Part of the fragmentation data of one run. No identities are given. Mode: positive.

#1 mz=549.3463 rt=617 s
137.100; 5 | 149.138; 5 | 179.078; 5 | 217.122; 9 | 217.149; 6 | 251.103; 6 | 276.160; 10 | 304.164; 6 | 322.172; 7 | 328.262; 6 | 354.042; 4 | 354.239; 7 | 377.199; 16 | 437.194; 4 | 437.223; 6 | 489.318; 8 | 490.341; 9 | 511.483; 5 | 529.424; 6 | 529.491; 11 | 530.491; 13 | 546.375; 13 | 546.491; 10 | 547.207; 17 | 547.317; 11 | 547.374; 12 | 547.509; 5 | 549.339; 100

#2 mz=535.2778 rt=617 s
135.079; 31 | 175.108; 46 | 207.110; 45 | 247.241; 52 | 276.122; 46 | 294.136; 41 | 307.166; 48 | 363.178; 30 | 405.197; 32 | 419.181; 60 | 419.215; 38 | 433.196; 49 | 434.211; 48 | 435.262; 66 | 447.222; 73 | 448.215; 65 | 448.267; 32 | 461.237; 36 | 462.231; 58 | 463.286; 100 | 496.354; 34 | 506.227; 40 | 507.273; 83 | 508.286; 63 | 515.262; 38 | 517.238; 38 | 520.245; 35 | 532.269; 51 | 532.404; 44 | 532.842; 40 | 533.260; 72

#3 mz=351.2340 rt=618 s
109.096; 3 | 121.100; 4 | 149.019; 7 | 241.190; 5 | 276.236; 8 | 331.308; 6 | 349.186; 5 | 349.271; 12 | 349.314; 6 | 351.230; 100

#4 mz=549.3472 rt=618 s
131.082; 12 | 149.134; 5 | 161.062; 5 | 179.066; 6 | 199.142; 7 | 203.182; 7 | 223.096; 5 | 245.150; 5 | 265.077; 6 | 265.255; 11 | 269.102; 7 | 304.143; 6 | 325.088; 8 | 371.222; 6 | 377.190; 15 | 378.231; 8 | 379.217; 8 | 434.256; 5 | 437.211; 8 | 489.322; 6 | 490.317; 8 | 523.414; 6 | 529.058; 8 | 529.498; 12 | 530.504; 6 | 531.507; 6 | 532.366; 7 | 546.380; 24 | 547.377; 23 | 547.442; 7 | 547.513; 12 | 549.339; 100

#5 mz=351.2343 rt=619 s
95.082; 2 | 139.074; 3 | 149.023; 5 | 222.155; 2 | 279.169; 3 | 349.176; 2 | 349.272; 12 | 351.229; 100

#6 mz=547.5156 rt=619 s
109.101; 39 | 121.098; 39 | 131.084; 32 | 175.113; 28 | 179.071; 30 | 205.023; 38 | 225.079; 27 | 243.091; 28 | 307.926; 37 | 322.162; 26 | 356.213; 37 | 377.209; 61 | 378.198; 25 | 416.236; 40 | 434.260; 40 | 437.227; 42 | 438.216; 41 | 457.272; 30 | 490.341; 43 | 529.504; 100 | 530.502; 83 | 544.365; 68 | 545.236; 28 | 545.343; 62 | 545.373; 56

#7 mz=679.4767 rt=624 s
166.123; 6 | 204.153; 8 | 233.178; 7 | 249.158; 8 | 349.276; 13 | 349.769; 8 | 350.268; 5 | 351.227; 100 | 352.235; 17 | 353.240; 7 | 362.277; 6 | 363.288; 7 | 367.265; 7 | 372.217; 7 | 676.485; 10 | 677.434; 10 | 677.471; 7

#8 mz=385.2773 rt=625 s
107.086; 6 | 161.132; 6 | 201.920; 8 | 246.217; 10 | 286.218; 8 | 338.350; 6 | 341.243; 6 | 383.221; 20 | 383.259; 9 | 385.272; 100

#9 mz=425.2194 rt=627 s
191.030; 9 | 258.221; 9 | 299.253; 8 | 345.281; 13 | 365.191; 8 | 385.230; 7 | 404.043; 9 | 422.395; 6 | 423.324; 6 | 423.390; 12 | 425.214; 100

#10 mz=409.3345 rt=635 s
105.076; 43 | 125.022; 48 | 133.099; 41 | 145.102; 100 | 170.992; 31 | 185.007; 31 | 187.159; 46 | 198.995; 39 | 215.184; 37 | 257.123; 28 | 301.139; 29 | 312.326; 37 | 366.252; 30 | 367.289; 52 | 369.249; 32 | 383.198; 30 | 399.191; 33 | 406.729; 43 | 407.312; 90

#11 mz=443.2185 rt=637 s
135.118; 6 | 187.072; 8 | 209.136; 8 | 257.235; 8 | 281.252; 7 | 363.287; 100 | 364.290; 43 | 423.358; 6 | 429.827; 8 | 441.245; 10 | 441.286; 11 | 441.354; 13 | 443.218; 16

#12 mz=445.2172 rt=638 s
105.070; 7 | 107.080; 7 | 109.095; 6 | 149.138; 8 | 160.122; 4 | 161.132; 4 | 167.029; 8 | 174.052; 9 | 185.133; 11 | 187.077; 9 | 187.141; 5 | 191.148; 7 | 247.992; 6 | 274.105; 7 | 321.229; 5 | 363.218; 4 | 363.288; 100 | 364.287; 26 | 365.297; 6 | 371.251; 4 | 407.288; 5 | 443.214; 6 | 443.306; 5

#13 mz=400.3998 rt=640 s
120.078; 57 | 129.017; 59 | 149.092; 99 | 165.056; 79 | 237.152; 70 | 244.207; 69 | 246.224; 61 | 301.135; 49 | 397.330; 51 | 398.305; 100 | 398.380; 79

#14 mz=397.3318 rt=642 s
171.115; 89 | 175.020; 100 | 257.218; 94 | 308.310; 88 | 395.183; 68 | 395.418; 71

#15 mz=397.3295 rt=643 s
145.109; 26 | 246.225; 44 | 395.301; 25 | 397.329; 100

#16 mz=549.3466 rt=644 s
133.066; 5 | 135.083; 6 | 139.073; 5 | 151.077; 6 | 154.091; 5 | 161.058; 7 | 179.074; 12 | 180.075; 4 | 182.075; 4 | 185.079; 13 | 187.076; 4 | 197.080; 6 | 205.086; 8 | 207.067; 14 | 225.077; 17 | 235.135; 7 | 246.150; 5 | 251.090; 5 | 283.263; 6 | 292.155; 12 | 321.188; 6 | 394.707; 6 | 437.212; 11 | 438.213; 6 | 439.225; 7 | 465.334; 6 | 490.340; 5 | 491.333; 5 | 529.391; 10 | 546.311; 4 | 546.461; 5 | 547.369; 5 | 547.463; 7 | 549.340; 100

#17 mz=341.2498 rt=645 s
99.007; 12 | 107.051; 16 | 107.087; 6 | 109.099; 6 | 132.154; 8 | 145.061; 6 | 151.109; 8 | 161.095; 9 | 163.148; 6 | 171.080; 7 | 175.070; 9 | 202.109; 8 | 205.190; 5 | 211.145; 9 | 227.174; 8 | 263.228; 6 | 279.244; 6 | 281.247; 13 | 300.258; 5 | 307.263; 8 | 338.339; 6 | 339.248; 6 | 341.245; 100

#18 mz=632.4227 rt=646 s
59.900; 21 | 159.078; 16 | 163.074; 18 | 173.840; 19 | 175.145; 29 | 187.075; 29 | 189.093; 17 | 205.087; 68 | 207.130; 24 | 209.082; 40 | 215.070; 18 | 233.081; 54 | 250.256; 34 | 251.092; 92 | 269.103; 59 | 278.285; 15 | 280.159; 15 | 290.131; 24 | 325.151; 22 | 365.241; 14 | 381.212; 20 | 382.243; 19 | 405.200; 16 | 407.146; 15 | 463.231; 19 | 515.324; 23 | 521.256; 19 | 523.252; 19 | 569.426; 25 | 575.353; 34 | 576.357; 24 | 616.620; 21 | 629.427; 26 | 630.393; 39 | 630.575; 66 | 632.418; 100

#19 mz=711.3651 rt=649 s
181.084; 3 | 183.120; 5 | 225.074; 3 | 281.134; 6 | 309.132; 9 | 327.139; 6 | 365.193; 25 | 366.198; 3 | 369.154; 24 | 370.149; 5 | 383.204; 6 | 421.265; 5 | 425.215; 4 | 426.199; 4 | 524.320; 4 | 565.157; 6 | 595.284; 7 | 651.335; 21 | 652.340; 7 | 653.332; 3 | 654.481; 5 | 654.516; 5 | 711.355; 100

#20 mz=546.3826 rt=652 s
91.056; 20 | 92.059; 25 | 105.070; 25 | 133.064; 30 | 135.049; 35 | 137.058; 21 | 139.075; 31 | 145.071; 27 | 151.080; 22 | 161.059; 80 | 162.059; 20 | 179.070; 55 | 181.086; 20 | 183.069; 36 | 189.052; 31 | 197.076; 77 | 207.067; 61 | 208.066; 21 | 225.075; 100 | 226.079; 32 | 243.087; 36 | 265.067; 37 | 281.140; 39 | 303.112; 25 | 355.213; 41 | 356.219; 46 | 377.195; 30 | 411.275; 24 | 432.225; 22 | 437.218; 43 | 489.323; 63 | 490.333; 25 | 490.916; 24 | 543.381; 53 | 544.369; 68 | 544.504; 28

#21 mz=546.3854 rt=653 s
121.065; 21 | 124.043; 13 | 133.065; 39 | 135.078; 13 | 139.089; 12 | 151.070; 18 | 151.114; 17 | 161.059; 54 | 165.050; 14 | 167.072; 14 | 179.069; 29 | 180.074; 36 | 183.068; 45 | 183.122; 17 | 185.083; 42 | 189.059; 20 | 207.066; 96 | 225.077; 100 | 227.861; 19 | 245.102; 20 | 281.136; 12 | 291.155; 25 | 311.291; 12 | 321.129; 12 | 357.223; 13 | 371.266; 13 | 377.185; 30 | 395.300; 17 | 433.251; 20 | 434.245; 15 | 435.261; 16 | 483.391; 18 | 489.316; 30 | 543.388; 20 | 544.364; 65 | 544.453; 30

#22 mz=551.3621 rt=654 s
121.067; 11 | 133.067; 7 | 139.075; 15 | 149.063; 7 | 161.060; 8 | 165.055; 8 | 167.071; 18 | 168.075; 7 | 171.118; 5 | 179.071; 13 | 183.065; 4 | 185.082; 21 | 186.086; 5 | 189.054; 3 | 197.080; 7 | 201.073; 5 | 205.082; 6 | 207.065; 24 | 225.078; 20 | 226.080; 4 | 239.054; 4 | 305.176; 5 | 377.195; 10 | 379.210; 12 | 380.214; 10 | 433.260; 4 | 439.230; 9 | 489.327; 5 | 490.331; 4 | 491.334; 9 | 492.337; 5 | 548.386; 4 | 548.486; 4 | 549.340; 86 | 551.355; 100

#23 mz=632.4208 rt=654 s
125.095; 8 | 147.121; 9 | 186.100; 8 | 187.074; 7 | 216.094; 8 | 216.985; 15 | 223.099; 14 | 238.252; 10 | 244.134; 8 | 250.253; 20 | 251.092; 27 | 251.127; 11 | 257.156; 10 | 260.128; 8 | 262.140; 11 | 266.142; 8 | 278.282; 12 | 279.143; 8 | 293.171; 18 | 334.162; 9 | 344.180; 8 | 359.215; 8 | 377.182; 9 | 433.245; 8 | 460.262; 41 | 521.319; 10 | 570.433; 9 | 571.425; 9 | 572.385; 28 | 573.397; 9 | 576.368; 9 | 598.595; 8 | 629.410; 14 | 630.403; 26 | 630.585; 19 | 632.413; 100

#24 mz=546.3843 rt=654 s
137.060; 11 | 138.093; 5 | 139.079; 16 | 151.074; 19 | 161.061; 13 | 179.072; 18 | 183.068; 9 | 185.079; 6 | 189.056; 12 | 207.064; 24 | 208.073; 6 | 209.079; 7 | 225.074; 39 | 245.109; 8 | 253.148; 5 | 266.144; 8 | 267.100; 7 | 299.143; 6 | 355.215; 5 | 357.230; 14 | 363.297; 8 | 377.189; 6 | 432.239; 8 | 436.245; 6 | 437.205; 6 | 459.385; 7 | 467.331; 19 | 489.319; 5 | 491.329; 7 | 524.474; 7 | 527.368; 8 | 530.411; 7 | 543.378; 8 | 544.379; 21 | 544.446; 10 | 546.377; 100

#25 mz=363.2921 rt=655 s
103.053; 2 | 104.063; 2 | 105.069; 12 | 106.073; 7 | 111.943; 2 | 117.069; 2 | 122.100; 4 | 147.078; 2 | 149.019; 2 | 150.024; 2 | 193.086; 2 | 360.325; 6 | 361.109; 2 | 361.263; 2 | 361.328; 18 | 363.288; 100

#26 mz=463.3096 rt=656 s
141.053; 24 | 159.046; 27 | 197.082; 33 | 209.106; 22 | 239.061; 28 | 239.147; 19 | 243.088; 32 | 277.162; 37 | 295.114; 25 | 321.279; 19 | 351.177; 100 | 353.198; 37 | 363.284; 41 | 364.300; 22 | 420.344; 19 | 425.523; 33 | 426.124; 22 | 445.313; 41 | 460.334; 33 | 460.786; 28 | 461.308; 29 | 461.335; 90 | 461.410; 28

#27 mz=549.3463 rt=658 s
91.054; 11 | 109.063; 8 | 121.071; 9 | 137.060; 17 | 151.082; 9 | 155.066; 12 | 161.054; 10 | 161.133; 8 | 163.077; 10 | 165.054; 38 | 166.061; 21 | 180.071; 9 | 183.066; 44 | 186.094; 9 | 205.042; 14 | 205.159; 8 | 207.064; 22 | 216.140; 22 | 225.072; 18 | 238.157; 12 | 265.065; 9 | 327.106; 13 | 360.164; 9 | 376.204; 8 | 377.191; 24 | 434.247; 39 | 435.246; 17 | 437.213; 10 | 439.225; 13 | 489.313; 18 | 491.325; 12 | 504.340; 13 | 546.373; 100 | 546.453; 10 | 546.496; 11 | 547.380; 51

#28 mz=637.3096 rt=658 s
152.123; 6 | 211.097; 18 | 223.092; 5 | 250.250; 11 | 269.262; 6 | 284.279; 7 | 286.204; 8 | 311.293; 9 | 411.205; 7 | 422.256; 11 | 457.272; 7 | 459.219; 9 | 473.245; 11 | 477.226; 5 | 486.205; 7 | 500.206; 8 | 503.251; 8 | 504.214; 11 | 514.232; 5 | 535.287; 7 | 549.276; 6 | 559.269; 10 | 560.275; 23 | 561.289; 5 | 575.354; 7 | 578.293; 9 | 587.263; 18 | 588.268; 6 | 616.597; 9 | 619.288; 23 | 620.293; 7 | 621.299; 7 | 635.140; 13 | 635.240; 7 | 635.376; 7 | 637.302; 100

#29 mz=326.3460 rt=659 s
116.106; 8 | 156.139; 12 | 158.064; 11 | 158.157; 7 | 172.175; 14 | 184.171; 10 | 186.184; 12 | 192.213; 12 | 200.199; 11 | 256.262; 100 | 257.263; 8 | 285.275; 29 | 324.176; 8 | 324.325; 9

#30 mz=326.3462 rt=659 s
102.093; 6 | 128.107; 6 | 143.085; 9 | 156.138; 5 | 158.157; 6 | 172.170; 8 | 173.170; 5 | 197.077; 6 | 201.205; 6 | 256.264; 100 | 257.264; 17 | 258.265; 9 | 263.240; 7 | 285.281; 5 | 303.290; 7 | 324.317; 5

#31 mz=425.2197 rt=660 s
147.123; 51 | 157.102; 47 | 189.131; 45 | 201.163; 100 | 203.180; 42 | 233.114; 67 | 256.261; 74 | 272.236; 63 | 273.235; 40 | 283.209; 48 | 300.264; 42 | 326.339; 85 | 327.343; 41 | 336.231; 42 | 354.339; 61 | 361.209; 93 | 365.214; 57 | 366.312; 86 | 409.341; 44 | 423.220; 42 | 423.351; 95

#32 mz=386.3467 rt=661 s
105.070; 30 | 106.073; 5 | 114.095; 4 | 115.074; 4 | 121.098; 4 | 122.098; 6 | 137.130; 6 | 149.023; 3 | 219.107; 3 | 237.222; 3 | 299.208; 4 | 343.298; 4 | 384.317; 6 | 386.341; 100

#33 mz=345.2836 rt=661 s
105.070; 9 | 117.070; 7 | 119.085; 10 | 121.102; 11 | 133.102; 17 | 135.117; 11 | 141.071; 7 | 143.088; 8 | 145.102; 9 | 147.119; 13 | 149.132; 10 | 155.083; 7 | 159.118; 13 | 161.133; 18 | 167.107; 14 | 171.117; 6 | 173.132; 11 | 175.148; 13 | 177.129; 7 | 181.124; 14 | 183.117; 13 | 185.136; 15 | 189.165; 12 | 193.125; 7 | 195.138; 6 | 221.155; 11 | 243.209; 6 | 247.166; 7 | 257.192; 13 | 263.207; 10 | 267.209; 8 | 275.206; 7 | 285.221; 31 | 303.232; 89 | 304.235; 21 | 345.279; 100

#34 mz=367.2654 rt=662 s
365.144; 5 | 365.183; 6 | 365.256; 8 | 367.261; 100

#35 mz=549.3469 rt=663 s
95.083; 52 | 105.068; 24 | 120.093; 38 | 133.103; 37 | 137.057; 39 | 148.046; 33 | 165.056; 49 | 165.090; 26 | 183.067; 100 | 211.145; 58 | 248.134; 26 | 251.131; 38 | 266.135; 26 | 295.198; 24 | 311.289; 71 | 375.295; 41 | 377.191; 60 | 378.191; 31 | 382.741; 38 | 429.382; 56 | 489.315; 61 | 492.345; 51 | 546.379; 52 | 546.477; 90 | 547.381; 97 | 547.475; 35

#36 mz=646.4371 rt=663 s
137.137; 8 | 161.101; 8 | 193.085; 8 | 219.141; 10 | 223.093; 13 | 228.136; 11 | 234.152; 22 | 241.111; 22 | 246.150; 11 | 256.138; 13 | 258.146; 8 | 262.145; 17 | 274.143; 10 | 275.147; 12 | 280.155; 26 | 281.161; 7 | 283.113; 11 | 292.155; 8 | 292.179; 9 | 302.124; 8 | 320.149; 15 | 362.161; 11 | 417.239; 9 | 472.267; 17 | 474.288; 18 | 477.255; 10 | 535.289; 9 | 535.320; 11 | 584.391; 17 | 586.408; 9 | 589.369; 13 | 628.603; 12 | 643.416; 11 | 643.576; 11 | 644.414; 99 | 646.428; 100

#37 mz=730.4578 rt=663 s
146.123; 18 | 171.083; 27 | 173.070; 28 | 226.155; 28 | 243.140; 27 | 272.164; 25 | 273.154; 46 | 279.159; 28 | 282.153; 19 | 284.134; 22 | 288.160; 33 | 300.157; 100 | 311.111; 29 | 328.150; 22 | 346.165; 68 | 347.165; 19 | 364.170; 43 | 366.194; 22 | 385.232; 23 | 401.234; 27 | 402.228; 26 | 422.278; 28 | 435.285; 26 | 498.279; 24 | 500.314; 34 | 554.325; 19 | 555.349; 27 | 557.343; 20 | 560.333; 35 | 563.401; 28 | 620.357; 21 | 670.423; 82 | 671.440; 30 | 726.686; 21 | 727.421; 18 | 727.471; 20

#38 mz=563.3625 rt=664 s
133.069; 3 | 134.065; 2 | 149.058; 2 | 151.073; 8 | 155.087; 2 | 161.057; 4 | 179.071; 12 | 180.076; 3 | 181.081; 3 | 181.119; 2 | 197.081; 20 | 198.081; 8 | 208.134; 2 | 235.211; 3 | 236.131; 2 | 239.090; 2 | 279.086; 5 | 281.085; 2 | 284.984; 3 | 311.295; 3 | 331.193; 2 | 336.146; 8 | 339.104; 5 | 391.211; 10 | 438.284; 2 | 448.269; 4 | 449.262; 3 | 451.227; 5 | 503.331; 3 | 560.392; 32 | 560.501; 3 | 561.257; 3 | 561.394; 18 | 561.461; 4 | 563.356; 100

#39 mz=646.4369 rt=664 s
159.084; 8 | 187.064; 7 | 205.085; 8 | 216.097; 11 | 223.099; 7 | 228.140; 13 | 235.154; 8 | 241.106; 12 | 246.149; 13 | 256.129; 9 | 258.147; 9 | 261.110; 7 | 262.145; 11 | 262.253; 8 | 274.142; 7 | 280.154; 7 | 283.117; 7 | 302.135; 8 | 320.148; 20 | 326.343; 10 | 362.156; 13 | 417.223; 8 | 422.177; 9 | 472.262; 13 | 474.285; 24 | 532.276; 9 | 534.302; 11 | 584.393; 15 | 586.408; 28 | 587.417; 9 | 589.373; 9 | 628.305; 7 | 628.607; 14 | 643.422; 8 | 644.412; 89 | 646.430; 100

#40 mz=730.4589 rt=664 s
199.075; 8 | 201.095; 10 | 233.149; 6 | 254.153; 7 | 255.127; 7 | 256.173; 8 | 260.180; 16 | 261.164; 7 | 267.211; 8 | 272.164; 11 | 293.178; 7 | 300.160; 19 | 306.170; 14 | 307.171; 12 | 310.138; 7 | 318.170; 16 | 324.181; 10 | 328.159; 12 | 329.148; 6 | 346.162; 12 | 357.206; 8 | 365.175; 9 | 409.341; 8 | 475.223; 7 | 498.270; 8 | 558.300; 19 | 560.304; 9 | 561.316; 13 | 611.412; 8 | 612.400; 8 | 614.371; 8 | 670.426; 18 | 671.414; 13 | 672.438; 18 | 673.444; 13 | 730.450; 100

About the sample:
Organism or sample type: Cyanobacteria
Acquired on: maXis
Preparation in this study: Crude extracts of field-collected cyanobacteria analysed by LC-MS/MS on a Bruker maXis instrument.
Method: maXis LC-MS/MS
Material: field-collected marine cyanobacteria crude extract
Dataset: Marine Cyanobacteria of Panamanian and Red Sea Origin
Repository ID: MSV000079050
